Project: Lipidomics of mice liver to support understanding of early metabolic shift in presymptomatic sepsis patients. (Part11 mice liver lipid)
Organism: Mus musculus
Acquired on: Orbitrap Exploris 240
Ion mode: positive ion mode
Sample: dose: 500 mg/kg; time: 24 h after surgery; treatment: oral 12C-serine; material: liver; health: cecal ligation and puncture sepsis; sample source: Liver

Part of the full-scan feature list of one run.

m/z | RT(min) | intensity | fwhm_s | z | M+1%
307.033 | 0.85 | 1.2e5 | 3 | - | -
470.290 | 0.86 | 1.1e6 | 3 | 1 | 31
397.201 | 0.86 | 4.4e5 | 3 | 1 | 27
414.228 | 0.86 | 3.9e5 | 3 | 1 | 23
414.373 | 0.86 | 1.9e5 | 3 | 1 | 35
533.285 | 0.86 | 1.6e5 | 5 | 1 | 28
792.567 | 0.86 | 1.5e5 | 4 | 1 | 43
442.259 | 0.86 | 1.4e5 | 3 | - | -
263.128 | 0.86 | 1.4e5 | 3 | - | -
640.393 | 0.88 | 8.6e5 | 4 | 2 | 79
567.364 | 0.88 | 7.5e5 | 3 | 1 | 32
297.082 | 0.88 | 4.4e5 | 3 | - | -
337.075 | 0.88 | 4.1e5 | 3 | - | -
299.062 | 0.88 | 2.6e5 | 3 | - | -
748.542 | 0.88 | 2.4e5 | 4 | 1 | 45
427.265 | 0.88 | 2.4e5 | 4 | 3 | 56
225.043 | 0.88 | 2.0e5 | 3 | - | -
224.063 | 0.88 | 1.7e5 | 3 | - | -
353.049 | 0.88 | 1.7e5 | 3 | - | -
530.348 | 0.88 | 1.6e5 | 4 | 1 | 31
339.153 | 0.88 | 1.3e5 | 4 | - | -
566.325 | 0.88 | 1.2e5 | 3 | - | -
1279.777 | 0.88 | 1.2e5 | 4 | 1 | 86
225.061 | 0.88 | 1.2e5 | 3 | - | -
824.527 | 0.88 | 1.1e5 | 3 | - | -
433.178 | 0.89 | 1.2e6 | 3 | 1 | 27
266.150 | 0.89 | 1.0e6 | 3 | 1 | 12
210.087 | 0.89 | 8.5e5 | 3 | - | -
478.236 | 0.89 | 4.4e5 | 3 | 1 | 25
704.515 | 0.89 | 3.9e5 | 4 | 1 | 35
542.324 | 0.89 | 3.4e5 | 4 | 1 | 27
450.204 | 0.89 | 2.9e5 | 3 | - | -
430.259 | 0.89 | 1.7e5 | 3 | - | -
516.332 | 0.89 | 1.6e5 | 3 | - | -
263.121 | 0.89 | 1.5e5 | 3 | - | -
251.128 | 0.89 | 1.1e5 | 3 | - | -
660.489 | 0.90 | 4.1e5 | 5 | 1 | 37
265.079 | 0.90 | 1.4e5 | 3 | - | -
616.463 | 0.91 | 4.7e5 | 5 | 1 | 37
866.557 | 0.91 | 1.3e5 | 7 | 2 | 117
428.389 | 0.92 | 3.4e5 | 3 | 1 | 32
572.437 | 0.93 | 5.2e5 | 7 | 1 | 29
350.173 | 0.93 | 2.1e5 | 3 | - | -
578.040 | 0.93 | 1.7e5 | 9 | 3 | 124
518.324 | 0.94 | 9.8e5 | 5 | 1 | 30
528.411 | 0.94 | 5.5e5 | 5 | 1 | 26
334.178 | 0.94 | 1.8e5 | 3 | - | -
597.375 | 0.95 | 2.1e5 | 5 | 2 | 77
247.169 | 0.95 | 1.4e5 | 4 | - | -
484.384 | 0.96 | 5.0e5 | 8 | 1 | 29
806.583 | 0.96 | 1.6e5 | 3 | 1 | 52
440.358 | 0.97 | 5.8e5 | 5 | 1 | 25
762.558 | 0.97 | 2.8e5 | 5 | 1 | 49
590.322 | 0.99 | 6.7e5 | 3 | 1 | 37
652.292 | 0.99 | 4.3e5 | 4 | 1 | 40
503.114 | 0.99 | 2.7e5 | 4 | 1 | 25
520.332 | 0.99 | 1.6e5 | 7 | - | -
550.329 | 0.99 | 1.5e5 | 4 | - | -
476.277 | 0.99 | 1.4e5 | 4 | 1 | 29
606.296 | 0.99 | 1.4e5 | 6 | - | -
720.280 | 0.99 | 1.2e5 | 3 | - | -
442.295 | 1.00 | 5.5e5 | 3 | - | -
718.531 | 1.00 | 5.2e5 | 3 | 1 | 37
425.775 | 1.00 | 4.3e5 | 3 | 2 | 54
396.332 | 1.00 | 4.2e5 | 5 | - | -
369.206 | 1.00 | 2.6e5 | 3 | - | -
412.863 | 1.00 | 1.4e5 | 80 | - | -
468.308 | 1.00 | 1.3e5 | 3 | - | -
850.542 | 1.01 | 7.3e5 | 6 | 1 | 53
674.505 | 1.01 | 5.0e5 | 4 | 1 | 39
285.161 | 1.01 | 1.8e5 | 3 | - | -
440.338 | 1.01 | 1.4e5 | 6 | - | -
229.099 | 1.01 | 1.1e5 | 3 | - | -
630.479 | 1.02 | 6.1e5 | 4 | 1 | 36
311.222 | 1.02 | 1.9e5 | 6 | - | -
633.351 | 1.02 | 1.8e5 | 3 | - | -
472.342 | 1.02 | 1.2e5 | 3 | - | -
430.404 | 1.03 | 1.1e6 | 3 | 1 | 29
398.326 | 1.03 | 5.5e5 | 4 | 1 | 26
566.322 | 1.03 | 4.8e5 | 4 | 1 | 24
548.275 | 1.03 | 3.7e5 | 3 | - | -
385.274 | 1.03 | 2.8e5 | 3 | - | -
564.240 | 1.03 | 2.6e5 | 3 | - | -
632.227 | 1.03 | 1.3e5 | 3 | - | -
586.453 | 1.04 | 6.1e5 | 5 | 1 | 26
781.982 | 1.04 | 5.0e5 | 4 | 2 | 79
355.284 | 1.04 | 4.3e5 | 3 | 1 | 21
418.353 | 1.04 | 2.8e5 | 5 | - | -
628.292 | 1.04 | 1.8e5 | 3 | - | -
371.241 | 1.04 | 1.2e5 | 12 | - | -
275.201 | 1.05 | 1.1e6 | 4 | 1 | 23
446.400 | 1.05 | 4.1e5 | 3 | 1 | 35
521.657 | 1.05 | 3.6e5 | 4 | 3 | 79
395.277 | 1.05 | 2.3e5 | 4 | - | -
542.322 | 1.06 | 1.2e6 | 3 | 1 | 22
542.426 | 1.06 | 6.6e5 | 4 | 1 | 31
558.296 | 1.06 | 2.8e5 | 3 | - | -
225.043 | 1.06 | 2.5e5 | 3 | - | -
355.070 | 1.06 | 1.8e5 | 6 | - | -
203.086 | 1.06 | 1.6e5 | 9 | - | -
656.254 | 1.06 | 1.4e5 | 2 | - | -
279.647 | 1.06 | 1.2e5 | 3 | - | -
820.599 | 1.06 | 1.1e5 | 4 | - | -
570.356 | 1.07 | 1.1e6 | 3 | 1 | 33
202.078 | 1.07 | 9.7e5 | 7 | - | -
389.112 | 1.07 | 9.4e5 | 3 | 1 | 32
434.170 | 1.07 | 8.7e5 | 3 | 1 | 33
498.400 | 1.07 | 7.3e5 | 4 | 1 | 23
299.062 | 1.07 | 6.6e5 | 3 | 1 | 23
371.101 | 1.07 | 5.5e5 | 4 | - | -
604.292 | 1.07 | 5.3e5 | 3 | 1 | 37
411.094 | 1.07 | 4.8e5 | 4 | 1 | 27
427.068 | 1.07 | 4.0e5 | 3 | 1 | 28
298.082 | 1.07 | 2.7e5 | 3 | - | -
372.102 | 1.07 | 2.3e5 | 4 | - | -
299.079 | 1.07 | 2.3e5 | 3 | - | -
379.305 | 1.07 | 1.9e5 | 3 | - | -
281.051 | 1.07 | 1.7e5 | 4 | - | -
225.061 | 1.07 | 1.7e5 | 3 | - | -
672.279 | 1.07 | 1.6e5 | 4 | - | -
224.063 | 1.07 | 1.5e5 | 4 | - | -
540.362 | 1.07 | 1.5e5 | 5 | - | -
658.291 | 1.07 | 1.4e5 | 3 | - | -
373.098 | 1.07 | 1.4e5 | 3 | - | -
572.335 | 1.07 | 1.3e5 | 3 | - | -
397.336 | 1.07 | 1.2e5 | 3 | - | -
369.199 | 1.07 | 1.2e5 | 3 | - | -
554.288 | 1.07 | 1.2e5 | 5 | - | -
594.264 | 1.07 | 1.2e5 | 4 | - | -
524.275 | 1.08 | 2.5e5 | 3 | - | -
233.190 | 1.08 | 2.4e5 | 3 | - | -
361.274 | 1.08 | 2.1e5 | 3 | - | -
540.240 | 1.08 | 1.7e5 | 3 | - | -
620.358 | 1.09 | 3.9e5 | 3 | 1 | 39
564.296 | 1.09 | 3.8e5 | 3 | 1 | 37
335.279 | 1.09 | 3.6e5 | 3 | - | -
452.277 | 1.09 | 2.9e5 | 5 | - | -
592.327 | 1.09 | 1.7e5 | 5 | - | -
352.306 | 1.09 | 1.5e5 | 4 | - | -
547.269 | 1.09 | 1.3e5 | 3 | - | -
454.374 | 1.11 | 5.2e5 | 5 | 1 | 29
442.353 | 1.11 | 1.7e5 | 3 | 1 | 26
528.309 | 1.12 | 2.4e5 | 3 | 1 | 27
335.133 | 1.12 | 2.2e5 | 3 | - | -
732.547 | 1.12 | 1.7e5 | 6 | 1 | 37
337.274 | 1.12 | 1.5e5 | 3 | - | -
500.275 | 1.12 | 1.4e5 | 3 | - | -
410.348 | 1.13 | 4.4e5 | 5 | 1 | 20
291.253 | 1.13 | 2.5e5 | 3 | - | -
530.288 | 1.13 | 1.9e5 | 3 | - | -
688.521 | 1.14 | 1.6e5 | 6 | 1 | 44
547.315 | 1.14 | 1.3e5 | 3 | - | -
738.964 | 1.14 | 1.2e5 | 4 | 2 | 66
349.295 | 1.15 | 2.9e5 | 5 | 1 | 21
482.324 | 1.15 | 2.2e5 | 4 | 1 | 24
644.495 | 1.15 | 2.0e5 | 7 | 1 | 37
366.321 | 1.15 | 1.6e5 | 5 | 1 | 20
600.468 | 1.17 | 2.3e5 | 5 | 1 | 37
305.269 | 1.18 | 1.5e5 | 4 | 1 | 20
556.442 | 1.19 | 2.4e5 | 8 | - | -
301.216 | 1.22 | 2.8e5 | 5 | - | -
302.224 | 1.23 | 1.8e5 | 3 | - | -
504.309 | 1.23 | 1.5e5 | 3 | 1 | 30
458.348 | 1.24 | 2.1e5 | 4 | 1 | 29
397.295 | 1.26 | 1.5e5 | 4 | 1 | 20
284.331 | 1.27 | 1.1e6 | 4 | 1 | 20
414.322 | 1.27 | 3.3e5 | 4 | 1 | 24
923.571 | 1.27 | 1.3e5 | 5 | 2 | 95
330.337 | 1.28 | 2.5e5 | 3 | 1 | 22
616.050 | 1.28 | 1.4e5 | 6 | 3 | 119
475.297 | 1.28 | 1.4e5 | 4 | - | -
492.324 | 1.28 | 1.3e5 | 4 | - | -
548.387 | 1.28 | 1.3e5 | 4 | 1 | 39
688.521 | 1.28 | 1.1e5 | 3 | - | -
370.295 | 1.29 | 6.7e5 | 4 | 1 | 22
572.371 | 1.29 | 2.0e5 | 6 | 1 | 32
227.128 | 1.29 | 2.0e5 | 5 | - | -
398.327 | 1.29 | 1.8e5 | 3 | 1 | 30
658.510 | 1.29 | 1.3e5 | 16 | 1 | 36
298.347 | 1.31 | 2.3e5 | 3 | - | -
400.342 | 1.32 | 6.5e5 | 4 | 1 | 25
293.248 | 1.32 | 2.2e5 | 4 | - | -
644.495 | 1.32 | 1.7e5 | 4 | - | -
524.361 | 1.33 | 4.1e5 | 3 | - | -
580.360 | 1.33 | 2.6e5 | 5 | 1 | 31
331.225 | 1.33 | 1.6e5 | 4 | - | -
632.254 | 1.33 | 1.2e5 | 4 | - | -
518.322 | 1.34 | 1.3e6 | 3 | 1 | 28
302.305 | 1.34 | 1.1e6 | 3 | 1 | 17
634.291 | 1.34 | 7.9e5 | 3 | 1 | 34
580.292 | 1.34 | 5.6e5 | 4 | 1 | 27
442.368 | 1.34 | 4.9e5 | 3 | 1 | 31
534.296 | 1.34 | 3.2e5 | 3 | - | -
600.468 | 1.34 | 2.3e5 | 5 | 1 | 49
650.439 | 1.34 | 2.3e5 | 3 | - | -
317.247 | 1.34 | 2.1e5 | 3 | - | -
614.484 | 1.34 | 2.0e5 | 16 | 1 | 42
429.089 | 1.34 | 1.8e5 | 3 | 1 | 38
650.264 | 1.34 | 1.8e5 | 2 | - | -
478.330 | 1.34 | 1.8e5 | 5 | - | -
